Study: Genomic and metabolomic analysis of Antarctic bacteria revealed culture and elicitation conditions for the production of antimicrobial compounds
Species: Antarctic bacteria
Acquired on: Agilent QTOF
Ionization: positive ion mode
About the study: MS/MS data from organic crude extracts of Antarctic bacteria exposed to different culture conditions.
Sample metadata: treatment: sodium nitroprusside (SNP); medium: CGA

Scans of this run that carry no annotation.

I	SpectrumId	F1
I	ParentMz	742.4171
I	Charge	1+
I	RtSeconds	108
mz | rel. int.
--- | ---
140.0703 | 7
215.1306 | 9
288.1497 | 15
376.0295 | 1
401.2064 | 9
441.1711 | 10
467.1265 | 4
479.0767 | 8
521.2420 | 8
584.1453 | 10
685.3342 | 3
698.3945 | 4
707.2680 | 6
725.4064 | 6
726.4546 | 3
742.4135 | 100

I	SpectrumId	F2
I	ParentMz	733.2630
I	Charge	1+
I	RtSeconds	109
mz | rel. int.
--- | ---
138.0477 | 2
406.2505 | 2
480.2628 | 1
481.2680 | 2
529.3483 | 2
530.3239 | 2
541.3069 | 1
584.6795 | 1
640.4066 | 1
642.4078 | 1
701.2862 | 1
715.4308 | 1
716.4378 | 1
717.4510 | 1
718.0691 | 1
718.4408 | 2
730.2117 | 1
733.2678 | 100

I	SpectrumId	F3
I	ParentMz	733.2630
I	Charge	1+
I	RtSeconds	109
mz | rel. int.
--- | ---
140.0689 | 2
200.9901 | 2
306.2212 | 4
398.2334 | 4
407.2646 | 1
416.2287 | 2
430.2551 | 4
444.2538 | 4
487.1480 | 1
488.1583 | 4
493.2769 | 2
510.2893 | 2
511.3144 | 2
542.3085 | 3
543.3583 | 2
716.3282 | 2
718.4698 | 2
733.2680 | 100

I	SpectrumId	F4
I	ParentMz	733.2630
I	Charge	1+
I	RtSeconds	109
mz | rel. int.
--- | ---
86.0953 | 28
98.0674 | 33
188.1250 | 19
210.0875 | 18
224.1654 | 17
242.1698 | 14
254.1724 | 33
255.1730 | 19
256.1887 | 43
393.2156 | 28
400.2100 | 23
412.2453 | 19
427.2356 | 15
487.1591 | 20
492.2366 | 14
544.2057 | 13
631.2134 | 15
733.2614 | 100

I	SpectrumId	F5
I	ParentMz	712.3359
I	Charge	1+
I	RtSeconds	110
mz | rel. int.
--- | ---
69.0345 | 32
143.0713 | 100
155.0707 | 36
156.0688 | 10
185.0859 | 12
211.0946 | 20
229.1086 | 21
256.1976 | 8
259.1223 | 20
284.0696 | 8
315.1502 | 9
345.1571 | 15
367.1400 | 7
400.1749 | 7
431.1869 | 13
506.2268 | 7
609.2559 | 11
677.2935 | 12

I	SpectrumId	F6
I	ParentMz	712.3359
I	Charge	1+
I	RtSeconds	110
mz | rel. int.
--- | ---
69.0329 | 100
72.0782 | 7
87.0447 | 13
105.0601 | 6
143.0687 | 25
144.0695 | 21
147.0742 | 6
155.0696 | 35
174.0859 | 7
188.1236 | 5
192.1171 | 6
211.0933 | 8
213.1015 | 5
229.1082 | 20
259.1113 | 8
286.1079 | 7
297.2095 | 7
379.2195 | 9

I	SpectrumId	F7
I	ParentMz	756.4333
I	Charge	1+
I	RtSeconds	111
mz | rel. int.
--- | ---
502.9258 | 1
682.3884 | 1
751.7653 | 1
756.4393 | 100

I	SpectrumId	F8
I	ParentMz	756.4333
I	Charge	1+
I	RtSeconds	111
mz | rel. int.
--- | ---
327.1882 | 2
332.0570 | 2
414.2242 | 2
453.2532 | 1
501.2513 | 3
502.2460 | 1
646.3737 | 1
664.3745 | 1
676.3777 | 1
694.3896 | 2
696.4047 | 1
698.1948 | 2
712.4072 | 4
713.4071 | 1
726.4198 | 2
738.4416 | 3
739.4183 | 2
756.4388 | 100

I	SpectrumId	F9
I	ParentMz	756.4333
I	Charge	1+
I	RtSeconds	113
mz | rel. int.
--- | ---
269.1688 | 1
519.3032 | 1
565.3197 | 1
647.2896 | 1
710.4084 | 1
711.2070 | 2
716.4139 | 1
726.4604 | 1
735.2567 | 1
756.4337 | 100

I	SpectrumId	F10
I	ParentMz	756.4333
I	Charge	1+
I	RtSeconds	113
mz | rel. int.
--- | ---
111.0768 | 3
140.0695 | 4
201.1203 | 4
260.1652 | 8
300.2029 | 3
327.1733 | 4
347.6915 | 10
349.6919 | 3
385.7139 | 4
397.2407 | 7
417.2166 | 4
487.2214 | 4
569.2730 | 4
712.3919 | 11
727.4119 | 6
738.4668 | 3
739.4176 | 3
756.4324 | 100

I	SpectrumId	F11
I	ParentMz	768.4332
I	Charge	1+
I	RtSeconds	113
mz | rel. int.
--- | ---
768.4382 | 100

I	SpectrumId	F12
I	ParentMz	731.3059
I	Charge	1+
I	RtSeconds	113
mz | rel. int.
--- | ---
269.0970 | 2
281.0986 | 2
295.1136 | 4
367.1324 | 2
369.1516 | 3
385.1375 | 3
466.2516 | 1
485.1877 | 3
511.3356 | 2
525.3067 | 2
541.2151 | 2
543.3394 | 1
571.2391 | 2
576.2079 | 2
627.2598 | 3
687.3571 | 1
716.4757 | 1
731.3090 | 100

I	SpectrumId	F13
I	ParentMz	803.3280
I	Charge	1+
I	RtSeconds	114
mz | rel. int.
--- | ---
281.1040 | 1
299.1074 | 1
355.1362 | 1
441.1717 | 1
471.1785 | 1
527.2084 | 1
557.2115 | 1
613.2381 | 1
803.3329 | 100

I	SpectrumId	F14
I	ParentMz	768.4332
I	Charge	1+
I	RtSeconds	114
mz | rel. int.
--- | ---
489.1647 | 2
720.4166 | 2
732.4097 | 2
758.4052 | 1
768.4365 | 100

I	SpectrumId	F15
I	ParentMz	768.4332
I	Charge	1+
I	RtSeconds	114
mz | rel. int.
--- | ---
140.0662 | 1
197.0519 | 1
220.0743 | 2
469.2133 | 1
493.2200 | 2
515.2841 | 1
655.3822 | 1
768.4371 | 100

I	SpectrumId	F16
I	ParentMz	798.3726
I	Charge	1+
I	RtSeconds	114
mz | rel. int.
--- | ---
69.0337 | 100
87.0446 | 6
143.0706 | 28
144.0714 | 3
155.0707 | 48
156.0738 | 3
211.0967 | 15
229.1065 | 6
241.1062 | 3

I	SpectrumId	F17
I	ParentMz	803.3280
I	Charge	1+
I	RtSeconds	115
mz | rel. int.
--- | ---
195.0644 | 2
281.0994 | 1
441.1691 | 1
453.1615 | 1
471.1786 | 1
527.2155 | 1
803.3362 | 100

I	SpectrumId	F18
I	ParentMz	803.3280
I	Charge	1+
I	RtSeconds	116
mz | rel. int.
--- | ---
441.1756 | 1
643.2485 | 1
699.2635 | 3
713.5437 | 2
730.4059 | 1
731.3994 | 3
760.4103 | 5
774.4100 | 2
774.4494 | 1
786.4182 | 1
787.4373 | 3
799.7490 | 1
801.0696 | 1
803.3323 | 100

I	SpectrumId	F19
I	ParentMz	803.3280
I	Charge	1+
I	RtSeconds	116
mz | rel. int.
--- | ---
213.0680 | 12
269.0965 | 32
281.1001 | 25
299.1247 | 17
355.1385 | 19
367.1362 | 15
375.2006 | 18
385.1531 | 14
441.1684 | 30
441.1869 | 22
442.1676 | 16
471.1792 | 19
527.2089 | 16
528.2192 | 13
557.2271 | 23
626.3413 | 18
699.2895 | 15
803.3334 | 100

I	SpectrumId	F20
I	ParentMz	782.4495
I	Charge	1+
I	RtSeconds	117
mz | rel. int.
--- | ---
478.2401 | 1
782.4540 | 100

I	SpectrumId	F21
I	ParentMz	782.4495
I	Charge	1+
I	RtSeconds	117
mz | rel. int.
--- | ---
782.4545 | 100

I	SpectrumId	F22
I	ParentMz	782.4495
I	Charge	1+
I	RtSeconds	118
mz | rel. int.
--- | ---
227.1089 | 1
327.1784 | 1
364.7763 | 1
777.8897 | 1
782.4540 | 100

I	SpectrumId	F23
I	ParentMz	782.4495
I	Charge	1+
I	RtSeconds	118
mz | rel. int.
--- | ---
480.0984 | 1
708.4125 | 2
753.4065 | 1
754.8636 | 1
782.4553 | 100

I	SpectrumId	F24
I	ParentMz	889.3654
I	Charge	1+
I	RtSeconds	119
mz | rel. int.
--- | ---
889.3717 | 100

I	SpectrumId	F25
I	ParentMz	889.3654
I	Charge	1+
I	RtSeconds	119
mz | rel. int.
--- | ---
281.0938 | 1
441.1635 | 1
453.1700 | 1
527.2020 | 1
557.2205 | 1
699.2859 | 1
889.3723 | 100

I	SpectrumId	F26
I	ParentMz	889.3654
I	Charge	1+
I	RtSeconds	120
mz | rel. int.
--- | ---
195.0591 | 3
269.0960 | 3
281.0987 | 7
355.1349 | 10
367.1394 | 4
385.1448 | 5
441.1741 | 7
471.1837 | 6
527.2078 | 8
557.2193 | 6
613.2467 | 7
614.2476 | 4
643.2528 | 4
699.2824 | 8
700.2829 | 4
729.3036 | 4
785.3242 | 5
889.3736 | 100

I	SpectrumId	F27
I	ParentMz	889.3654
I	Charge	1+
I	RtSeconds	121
mz | rel. int.
--- | ---
195.0526 | 1
355.1343 | 1
367.1364 | 1
453.1824 | 1
625.2397 | 1
889.3710 | 100

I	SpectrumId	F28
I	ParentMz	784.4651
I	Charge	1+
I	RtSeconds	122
mz | rel. int.
--- | ---
498.2992 | 1
784.4758 | 100

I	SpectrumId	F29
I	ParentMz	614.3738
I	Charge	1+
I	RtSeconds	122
mz | rel. int.
--- | ---
171.0866 | 8
231.1790 | 7
256.1479 | 12
269.2393 | 9
298.1532 | 9
300.2009 | 7
304.1909 | 9
318.2194 | 15
377.2161 | 11
391.2286 | 10
401.2611 | 7
405.2535 | 33
483.2922 | 18
498.3139 | 7
501.2991 | 6
596.3702 | 24
597.3786 | 19
614.3825 | 100

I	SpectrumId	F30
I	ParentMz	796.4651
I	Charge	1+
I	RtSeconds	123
mz | rel. int.
--- | ---
386.2356 | 1
766.4551 | 1
779.1254 | 1
779.4634 | 1
796.4736 | 100
